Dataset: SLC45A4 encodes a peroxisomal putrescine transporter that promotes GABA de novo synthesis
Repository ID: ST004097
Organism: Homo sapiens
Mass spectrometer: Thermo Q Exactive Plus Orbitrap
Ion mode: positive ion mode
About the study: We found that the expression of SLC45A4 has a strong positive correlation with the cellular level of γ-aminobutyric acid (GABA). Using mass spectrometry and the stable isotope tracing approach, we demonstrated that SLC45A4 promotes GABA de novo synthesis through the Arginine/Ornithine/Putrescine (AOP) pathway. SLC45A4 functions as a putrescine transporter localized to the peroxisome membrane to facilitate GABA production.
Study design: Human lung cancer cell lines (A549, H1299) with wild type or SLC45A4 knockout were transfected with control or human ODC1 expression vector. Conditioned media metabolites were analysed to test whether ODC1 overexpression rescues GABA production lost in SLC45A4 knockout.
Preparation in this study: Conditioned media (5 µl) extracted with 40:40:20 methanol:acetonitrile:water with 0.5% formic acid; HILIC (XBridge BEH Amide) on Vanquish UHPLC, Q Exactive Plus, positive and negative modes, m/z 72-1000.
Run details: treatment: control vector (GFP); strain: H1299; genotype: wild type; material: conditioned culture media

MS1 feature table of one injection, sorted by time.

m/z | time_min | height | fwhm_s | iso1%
324.275 | 2.85 | 4.7e4 | 45 | -
159.970 | 2.85 | 1.3e5 | 59 | -
403.101 | 2.85 | 4.8e4 | 40 | -
496.305 | 2.87 | 5.1e4 | 4 | -
528.181 | 2.87 | 5.4e4 | 9 | -
89.055 | 2.89 | 4.4e4 | 9 | -
619.882 | 2.91 | 2.9e5 | 2 | 23
550.914 | 2.91 | 2.3e5 | 2 | -
610.932 | 2.91 | 2.2e5 | 2 | 35
612.942 | 2.91 | 1.5e5 | 2 | 41
533.885 | 2.91 | 1.5e5 | 1 | -
573.912 | 2.91 | 1.4e5 | 2 | -
557.915 | 2.91 | 1.3e5 | 2 | -
478.860 | 2.91 | 1.2e5 | 2 | -
540.891 | 2.91 | 1.1e5 | 2 | -
512.896 | 2.91 | 1.0e5 | 2 | -
495.869 | 2.91 | 1.0e5 | 2 | -
556.886 | 2.91 | 9.7e4 | 2 | -
577.872 | 2.91 | 7.1e4 | 2 | -
593.905 | 2.91 | 1.1e5 | 1 | -
617.887 | 2.91 | 6.2e4 | 2 | -
209.139 | 2.92 | 4.7e4 | 19 | -
178.108 | 2.92 | 4.5e4 | 8 | -
225.196 | 2.95 | 4.6e4 | 13 | -
229.987 | 2.95 | 5.2e4 | 52 | -
204.994 | 2.97 | 1.5e5 | 57 | -
276.003 | 2.97 | 6.7e4 | 34 | -
241.973 | 2.97 | 5.6e4 | 59 | -
595.935 | 2.97 | 2.7e5 | 2 | 17
141.984 | 2.97 | 1.7e5 | 64 | -
199.999 | 2.97 | 7.9e4 | 46 | -
589.962 | 2.97 | 4.8e4 | 2 | -
216.028 | 2.98 | 1.3e5 | 48 | -
227.992 | 2.98 | 1.2e5 | 60 | -
595.913 | 2.98 | 6.3e4 | 2 | -
239.978 | 2.98 | 1.4e5 | 54 | -
141.066 | 2.98 | 4.5e4 | 22 | -
400.254 | 3.02 | 4.4e4 | 37 | -
573.912 | 3.02 | 1.4e5 | 3 | -
478.860 | 3.02 | 1.1e5 | 3 | -
556.886 | 3.02 | 1.0e5 | 2 | -
586.964 | 3.02 | 7.7e4 | 2 | -
183.010 | 3.02 | 7.0e4 | 61 | -
619.883 | 3.03 | 2.7e5 | 3 | 29
550.915 | 3.03 | 2.1e5 | 2 | -
610.932 | 3.03 | 2.1e5 | 2 | -
612.942 | 3.03 | 1.6e5 | 3 | 45
567.942 | 3.03 | 1.3e5 | 3 | -
533.885 | 3.03 | 1.1e5 | 2 | -
593.905 | 3.03 | 1.0e5 | 2 | -
512.896 | 3.03 | 9.7e4 | 3 | -
495.869 | 3.03 | 9.3e4 | 3 | -
828.678 | 3.03 | 5.7e4 | 1 | -
496.304 | 3.03 | 5.3e4 | 13 | -
129.019 | 3.03 | 5.3e4 | 122 | -
540.890 | 3.03 | 1.0e5 | 4 | -
577.872 | 3.03 | 7.8e4 | 3 | -
668.823 | 3.03 | 7.4e4 | 2 | -
617.887 | 3.03 | 6.0e4 | 1 | -
369.224 | 3.03 | 4.7e4 | 57 | -
393.298 | 3.03 | 4.4e4 | 11 | -
218.023 | 3.04 | 4.6e4 | 35 | -
195.186 | 3.05 | 4.5e4 | 30 | -
176.997 | 3.06 | 2.5e5 | 65 | -
181.015 | 3.07 | 1.8e5 | 65 | -
249.848 | 3.10 | 4.5e4 | 3 | -
216.940 | 3.11 | 4.6e4 | 5 | -
80.949 | 3.12 | 1.6e5 | 9 | -
214.943 | 3.12 | 9.3e4 | 4 | -
82.946 | 3.12 | 6.5e4 | 7 | -
187.058 | 3.12 | 4.6e4 | 2 | -
201.073 | 3.13 | 8.9e4 | 68 | -
129.077 | 3.13 | 1.3e5 | 8 | -
539.883 | 3.13 | 1.3e5 | 3 | -
615.942 | 3.13 | 1.2e5 | 4 | -
540.891 | 3.13 | 8.5e4 | 2 | -
188.128 | 3.14 | 4.5e4 | 16 | -
574.912 | 3.14 | 2.9e5 | 2 | 25
610.932 | 3.14 | 1.6e5 | 2 | 25
619.883 | 3.14 | 1.5e5 | 3 | -
116.046 | 3.14 | 1.4e5 | 19 | -
612.943 | 3.14 | 1.2e5 | 3 | 43
567.942 | 3.14 | 1.2e5 | 3 | -
533.886 | 3.14 | 9.4e4 | 3 | -
593.905 | 3.14 | 7.4e4 | 2 | -
228.196 | 3.14 | 5.2e4 | 70 | -
297.936 | 3.14 | 5.1e4 | 4 | -
172.097 | 3.14 | 4.8e4 | 27 | -
185.129 | 3.14 | 4.7e4 | 43 | -
550.914 | 3.15 | 2.0e5 | 3 | -
495.869 | 3.15 | 8.3e4 | 4 | -
718.022 | 3.15 | 8.0e4 | 22 | -
130.061 | 3.15 | 6.2e4 | 30 | -
586.964 | 3.15 | 6.0e4 | 2 | -
284.295 | 3.15 | 5.7e4 | 20 | -
243.064 | 3.15 | 5.6e4 | 10 | -
194.010 | 3.15 | 5.4e4 | 20 | -
312.166 | 3.15 | 5.2e4 | 102 | -
158.981 | 3.15 | 5.2e4 | 21 | -
322.213 | 3.15 | 5.1e4 | 38 | -
107.071 | 3.15 | 4.8e4 | 48 | -
589.940 | 3.15 | 4.7e4 | 1 | -
198.011 | 3.15 | 1.8e5 | 27 | -
156.984 | 3.15 | 1.2e5 | 27 | -
140.046 | 3.15 | 9.0e4 | 20 | -
720.020 | 3.15 | 7.4e4 | 7 | -
256.264 | 3.15 | 7.2e4 | 24 | -
115.062 | 3.15 | 5.4e4 | 53 | -
596.915 | 3.15 | 4.6e4 | 2 | -
668.823 | 3.15 | 4.4e4 | 2 | -
113.035 | 3.16 | 6.9e4 | 20 | -
556.886 | 3.16 | 4.6e4 | 3 | -
249.073 | 3.17 | 1.6e5 | 18 | -
716.025 | 3.17 | 7.2e4 | 22 | -
111.067 | 3.17 | 5.0e4 | 91 | -
215.984 | 3.17 | 2.6e5 | 30 | -
273.167 | 3.17 | 1.2e5 | 114 | -
179.057 | 3.18 | 4.9e4 | 18 | -
141.041 | 3.18 | 1.7e5 | 18 | -
150.113 | 3.18 | 1.1e5 | 12 | -
176.953 | 3.18 | 5.3e4 | 30 | -
161.081 | 3.19 | 4.6e4 | 10 | -
174.957 | 3.20 | 1.6e5 | 27 | -
291.253 | 3.20 | 4.8e4 | 11 | -
719.059 | 3.21 | 1.8e5 | 15 | -
448.051 | 3.21 | 6.1e4 | 15 | -
551.062 | 3.22 | 5.0e4 | 7 | -
338.051 | 3.22 | 1.4e5 | 14 | -
340.048 | 3.22 | 1.2e5 | 13 | -
707.076 | 3.22 | 9.5e4 | 15 | -
552.061 | 3.22 | 8.1e4 | 11 | -
721.056 | 3.22 | 5.7e4 | 15 | -
342.045 | 3.22 | 4.5e4 | 10 | -
252.171 | 3.23 | 4.9e4 | 15 | -
591.938 | 3.25 | 2.5e5 | 2 | 30
610.932 | 3.25 | 1.1e5 | 2 | -
593.905 | 3.25 | 4.6e4 | 1 | -
179.041 | 3.25 | 4.4e4 | 10 | -
574.912 | 3.25 | 2.0e5 | 2 | 28
550.914 | 3.25 | 1.4e5 | 3 | -
533.885 | 3.25 | 7.9e4 | 2 | -
596.937 | 3.25 | 5.9e4 | 2 | -
497.060 | 3.25 | 4.6e4 | 7 | -
446.054 | 3.26 | 9.8e4 | 15 | -
553.059 | 3.26 | 7.9e4 | 12 | -
554.058 | 3.26 | 6.6e4 | 11 | -
586.964 | 3.26 | 5.2e4 | 8 | -
589.963 | 3.26 | 5.1e4 | 8 | -
444.057 | 3.26 | 7.7e4 | 15 | -
499.057 | 3.26 | 5.3e4 | 14 | -
253.128 | 3.26 | 4.6e4 | 34 | -
336.053 | 3.27 | 6.9e4 | 15 | -
139.087 | 3.27 | 4.6e4 | 18 | -
305.158 | 3.28 | 5.1e4 | 16 | -
138.030 | 3.30 | 1.8e5 | 18 | -
250.058 | 3.33 | 1.1e5 | 17 | -
210.080 | 3.33 | 8.4e4 | 12 | -
251.041 | 3.33 | 5.0e4 | 15 | -
296.171 | 3.35 | 4.5e4 | 2 | -
550.915 | 3.35 | 2.2e5 | 3 | -
610.932 | 3.35 | 1.6e5 | 2 | -
573.912 | 3.35 | 1.2e5 | 4 | -
533.886 | 3.35 | 1.0e5 | 2 | -
586.964 | 3.35 | 8.0e4 | 5 | -
223.046 | 3.35 | 5.8e4 | 18 | -
158.067 | 3.35 | 5.2e4 | 17 | -
113.054 | 3.35 | 4.9e4 | 17 | -
184.036 | 3.35 | 4.9e4 | 16 | -
668.823 | 3.35 | 4.7e4 | 2 | -
593.906 | 3.36 | 7.6e4 | 2 | -
556.886 | 3.36 | 7.2e4 | 2 | -
495.869 | 3.36 | 7.0e4 | 6 | -
344.207 | 3.36 | 4.7e4 | 18 | -
580.910 | 3.36 | 1.2e5 | 3 | -
574.938 | 3.36 | 5.2e4 | 4 | -
156.102 | 3.36 | 4.9e4 | 37 | -
613.944 | 3.37 | 5.0e4 | 2 | -
199.073 | 3.37 | 4.4e4 | 27 | -
217.980 | 3.37 | 1.4e5 | 27 | -
158.056 | 3.37 | 6.6e4 | 20 | -
198.062 | 3.37 | 5.8e4 | 11 | -
222.062 | 3.37 | 5.2e4 | 20 | -
156.041 | 3.38 | 1.8e5 | 26 | -
221.079 | 3.38 | 1.7e5 | 11 | -
241.095 | 3.38 | 6.9e4 | 20 | -
328.212 | 3.38 | 5.8e4 | 19 | -
229.957 | 3.38 | 5.1e4 | 25 | -
118.062 | 3.38 | 4.8e4 | 17 | -
714.028 | 3.38 | 4.7e4 | 6 | -
180.873 | 3.38 | 4.4e4 | 7 | -
203.068 | 3.38 | 2.6e5 | 12 | -
113.046 | 3.40 | 1.2e5 | 23 | -
139.062 | 3.40 | 1.0e5 | 19 | -
227.960 | 3.40 | 6.2e4 | 27 | -
219.976 | 3.40 | 5.4e4 | 26 | -
235.118 | 3.40 | 4.8e4 | 24 | -
297.218 | 3.40 | 1.2e5 | 26 | -
183.052 | 3.40 | 1.2e5 | 14 | -
155.076 | 3.40 | 5.2e4 | 6 | -
211.985 | 3.40 | 4.7e4 | 23 | -
722.017 | 3.40 | 4.6e4 | 10 | -
276.196 | 3.41 | 5.0e4 | 11 | -
137.046 | 3.41 | 2.4e5 | 12 | -
209.988 | 3.41 | 7.6e4 | 24 | -
182.068 | 3.42 | 1.1e5 | 34 | -
152.071 | 3.42 | 5.8e4 | 32 | -
189.074 | 3.42 | 5.1e4 | 13 | -
274.202 | 3.42 | 1.0e5 | 9 | -
419.316 | 3.42 | 8.9e4 | 90 | -
143.057 | 3.42 | 8.5e4 | 22 | -
214.943 | 3.42 | 7.9e4 | 12 | -
152.057 | 3.42 | 5.5e4 | 3 | -
188.128 | 3.42 | 4.5e4 | 15 | -
232.023 | 3.43 | 6.4e4 | 45 | -
216.940 | 3.43 | 5.9e4 | 11 | -
121.040 | 3.45 | 4.5e4 | 29 | -
573.912 | 3.45 | 1.2e5 | 3 | -
533.886 | 3.45 | 1.2e5 | 2 | -
586.964 | 3.45 | 8.2e4 | 4 | -
668.823 | 3.45 | 5.9e4 | 4 | -
366.140 | 3.45 | 4.9e4 | 19 | -
574.912 | 3.46 | 2.9e5 | 2 | 27
550.915 | 3.46 | 2.2e5 | 3 | -
610.932 | 3.46 | 1.6e5 | 2 | -
612.943 | 3.46 | 1.5e5 | 4 | 44
567.942 | 3.46 | 1.5e5 | 4 | -
201.074 | 3.46 | 1.2e5 | 17 | -
540.891 | 3.46 | 1.0e5 | 5 | -
593.905 | 3.46 | 8.7e4 | 1 | -
577.872 | 3.46 | 7.5e4 | 4 | -
617.888 | 3.46 | 5.4e4 | 3 | -
596.914 | 3.46 | 5.1e4 | 1 | -
606.872 | 3.46 | 5.0e4 | 3 | -
195.149 | 3.46 | 4.7e4 | 23 | -
620.886 | 3.46 | 4.6e4 | 5 | -
123.069 | 3.46 | 4.5e4 | 11 | -
247.034 | 3.46 | 9.1e4 | 37 | -
82.946 | 3.46 | 5.9e4 | 28 | -
556.886 | 3.46 | 5.7e4 | 4 | -
297.936 | 3.46 | 5.6e4 | 11 | -
234.170 | 3.46 | 5.1e4 | 40 | -
338.108 | 3.47 | 5.6e4 | 34 | -
158.118 | 3.47 | 4.7e4 | 29 | -
231.084 | 3.48 | 1.3e5 | 63 | -
153.091 | 3.48 | 5.1e4 | 17 | -
323.197 | 3.48 | 4.6e4 | 51 | -
243.083 | 3.48 | 4.9e4 | 52 | -
187.058 | 3.48 | 4.6e4 | 21 | -
289.293 | 3.49 | 5.8e4 | 113 | -
188.071 | 3.52 | 2.3e5 | 11 | -
159.092 | 3.53 | 2.2e5 | 10 | -
206.101 | 3.53 | 9.2e4 | 10 | -
222.149 | 3.54 | 4.6e4 | 38 | -
573.912 | 3.56 | 1.6e5 | 3 | -
512.896 | 3.56 | 1.3e5 | 3 | -
685.849 | 3.56 | 6.8e4 | 2 | -
617.887 | 3.56 | 6.5e4 | 3 | -
828.677 | 3.56 | 5.6e4 | 1 | -
550.915 | 3.56 | 2.8e5 | 2 | 15
612.942 | 3.56 | 2.4e5 | 2 | 42
567.942 | 3.56 | 1.8e5 | 2 | -
610.932 | 3.56 | 1.7e5 | 2 | -
478.861 | 3.56 | 1.6e5 | 2 | -
540.891 | 3.56 | 1.4e5 | 3 | -
586.964 | 3.56 | 1.2e5 | 3 | -
533.886 | 3.56 | 1.2e5 | 3 | -
577.872 | 3.56 | 9.4e4 | 2 | -
593.905 | 3.56 | 8.3e4 | 2 | -
668.823 | 3.56 | 7.8e4 | 3 | -
596.915 | 3.56 | 6.8e4 | 2 | -
556.886 | 3.57 | 8.7e4 | 3 | -
74.061 | 3.58 | 4.4e4 | 14 | -
496.305 | 3.59 | 5.2e4 | 14 | -
152.071 | 3.65 | 4.5e4 | 17 | -
158.013 | 3.65 | 4.5e4 | 22 | -
324.275 | 3.66 | 4.6e4 | 23 | -
495.869 | 3.66 | 1.4e5 | 5 | -
577.872 | 3.66 | 1.2e5 | 4 | -
668.823 | 3.66 | 9.6e4 | 3 | -
496.305 | 3.66 | 7.3e4 | 5 | -
828.678 | 3.66 | 6.8e4 | 1 | -
488.395 | 3.66 | 5.6e4 | 121 | -
130.098 | 3.66 | 5.2e4 | 8 | -
616.919 | 3.66 | 5.1e4 | 5 | -
293.196 | 3.66 | 5.0e4 | 80 | -
583.896 | 3.66 | 4.8e4 | 3 | -
612.942 | 3.67 | 2.7e5 | 4 | -
573.912 | 3.67 | 2.1e5 | 2 | -
478.861 | 3.67 | 1.9e5 | 5 | -
567.942 | 3.67 | 1.7e5 | 4 | -
540.890 | 3.67 | 1.7e5 | 4 | -
512.896 | 3.67 | 1.7e5 | 3 | -
610.932 | 3.67 | 1.3e5 | 2 | -
533.886 | 3.67 | 1.3e5 | 2 | -
586.964 | 3.67 | 1.2e5 | 3 | -
556.886 | 3.67 | 1.1e5 | 4 | -
596.916 | 3.67 | 7.6e4 | 6 | -
593.905 | 3.67 | 7.0e4 | 2 | -
600.923 | 3.67 | 6.4e4 | 4 | -
295.159 | 3.67 | 5.1e4 | 9 | -
564.360 | 3.67 | 5.1e4 | 16 | -
685.849 | 3.67 | 5.1e4 | 6 | -
564.891 | 3.67 | 4.8e4 | 3 | -
657.945 | 3.67 | 9.7e4 | 3 | -
628.885 | 3.67 | 6.5e4 | 5 | -
369.224 | 3.67 | 4.7e4 | 35 | -
166.055 | 3.68 | 4.8e4 | 13 | -
135.115 | 3.69 | 6.4e4 | 7 | -
342.239 | 3.69 | 5.0e4 | 17 | -
84.056 | 3.69 | 4.5e4 | 13 | -
103.055 | 3.69 | 7.2e4 | 15 | -
138.055 | 3.72 | 1.4e5 | 11 | -
203.934 | 3.73 | 5.3e4 | 16 | -
121.084 | 3.73 | 9.3e4 | 13 | -
556.886 | 3.76 | 1.6e5 | 2 | -
828.677 | 3.76 | 9.2e4 | 2 | -
205.994 | 3.76 | 5.4e4 | 32 | -
392.288 | 3.76 | 4.9e4 | 2 | -
168.139 | 3.76 | 4.4e4 | 19 | -
573.912 | 3.77 | 2.6e5 | 2 | -
567.942 | 3.77 | 2.1e5 | 2 | -
512.896 | 3.77 | 2.1e5 | 2 | -
495.869 | 3.77 | 1.9e5 | 2 | -
595.915 | 3.77 | 1.9e5 | 3 | -
610.931 | 3.77 | 1.4e5 | 2 | -
657.945 | 3.77 | 1.3e5 | 2 | -
668.823 | 3.77 | 1.3e5 | 3 | -
613.943 | 3.77 | 1.3e5 | 2 | -
616.917 | 3.77 | 7.0e4 | 2 | -
184.046 | 3.77 | 5.6e4 | 39 | -
564.891 | 3.77 | 5.4e4 | 2 | -
400.254 | 3.77 | 5.1e4 | 28 | -
120.056 | 3.77 | 4.8e4 | 103 | -
533.886 | 3.77 | 1.5e5 | 2 | -
577.872 | 3.77 | 1.5e5 | 2 | -
282.155 | 3.77 | 5.4e4 | 223 | -
345.931 | 3.77 | 5.2e4 | 2 | -
583.896 | 3.77 | 5.2e4 | 2 | -
478.860 | 3.78 | 2.2e5 | 3 | -
540.890 | 3.78 | 2.1e5 | 3 | -
586.964 | 3.78 | 1.4e5 | 3 | -
617.887 | 3.78 | 1.3e5 | 3 | -
685.849 | 3.78 | 8.7e4 | 3 | -
240.181 | 3.78 | 6.1e4 | 48 | -
342.239 | 3.78 | 4.7e4 | 9 | -
460.312 | 3.78 | 4.7e4 | 2 | -
286.126 | 3.78 | 4.6e4 | 2 | -
584.859 | 3.80 | 4.5e4 | 2 | -
199.999 | 3.81 | 8.4e4 | 39 | -
184.057 | 3.81 | 5.2e4 | 22 | -
242.053 | 3.81 | 5.1e4 | 32 | -
204.994 | 3.82 | 1.5e5 | 38 | -
403.101 | 3.82 | 5.0e4 | 36 | -
366.140 | 3.82 | 5.0e4 | 14 | -
216.028 | 3.82 | 1.2e5 | 36 | -
295.159 | 3.83 | 4.8e4 | 18 | -
181.134 | 3.84 | 4.8e4 | 41 | -
222.005 | 3.85 | 2.0e5 | 28 | -
146.019 | 3.85 | 5.0e4 | 25 | -
200.034 | 3.86 | 1.0e5 | 30 | -
168.138 | 3.86 | 4.8e4 | 13 | -
595.914 | 3.87 | 2.5e5 | 2 | -
567.942 | 3.87 | 2.3e5 | 3 | -
495.869 | 3.87 | 1.7e5 | 3 | -
256.014 | 3.87 | 1.5e5 | 3 | -
668.823 | 3.87 | 1.3e5 | 3 | -
201.997 | 3.87 | 1.1e5 | 25 | -
496.304 | 3.87 | 4.7e4 | 7 | -
540.890 | 3.87 | 2.4e5 | 3 | -
478.860 | 3.87 | 2.3e5 | 3 | -
573.912 | 3.87 | 2.1e5 | 2 | -
242.023 | 3.87 | 1.6e5 | 30 | -
533.887 | 3.87 | 1.6e5 | 2 | -
610.931 | 3.87 | 1.6e5 | 2 | -
577.872 | 3.87 | 1.6e5 | 3 | -
657.944 | 3.87 | 1.5e5 | 2 | -
586.964 | 3.87 | 1.4e5 | 2 | -
617.887 | 3.87 | 1.2e5 | 3 | -
828.678 | 3.87 | 9.6e4 | 2 | -
280.954 | 3.87 | 8.1e4 | 29 | -
930.709 | 3.87 | 7.9e4 | 2 | -
616.918 | 3.87 | 7.1e4 | 3 | -
205.048 | 3.87 | 6.3e4 | 42 | -
183.062 | 3.87 | 6.2e4 | 39 | -
564.891 | 3.87 | 5.8e4 | 3 | -
523.863 | 3.87 | 5.1e4 | 2 | -
155.154 | 3.87 | 4.5e4 | 5 | -
512.896 | 3.88 | 1.9e5 | 3 | -
556.886 | 3.88 | 1.4e5 | 3 | -
185.022 | 3.88 | 8.2e4 | 42 | -
583.896 | 3.88 | 5.9e4 | 2 | -
223.059 | 3.88 | 5.2e4 | 36 | -
181.015 | 3.88 | 2.2e5 | 36 | -
180.979 | 3.88 | 6.3e4 | 27 | -
302.197 | 3.88 | 6.0e4 | 10 | -
130.061 | 3.88 | 4.9e4 | 25 | -
276.003 | 3.89 | 5.7e4 | 100 | -
392.288 | 3.89 | 4.4e4 | 5 | -
239.978 | 3.90 | 1.6e5 | 30 | -
218.007 | 3.90 | 5.2e4 | 25 | -
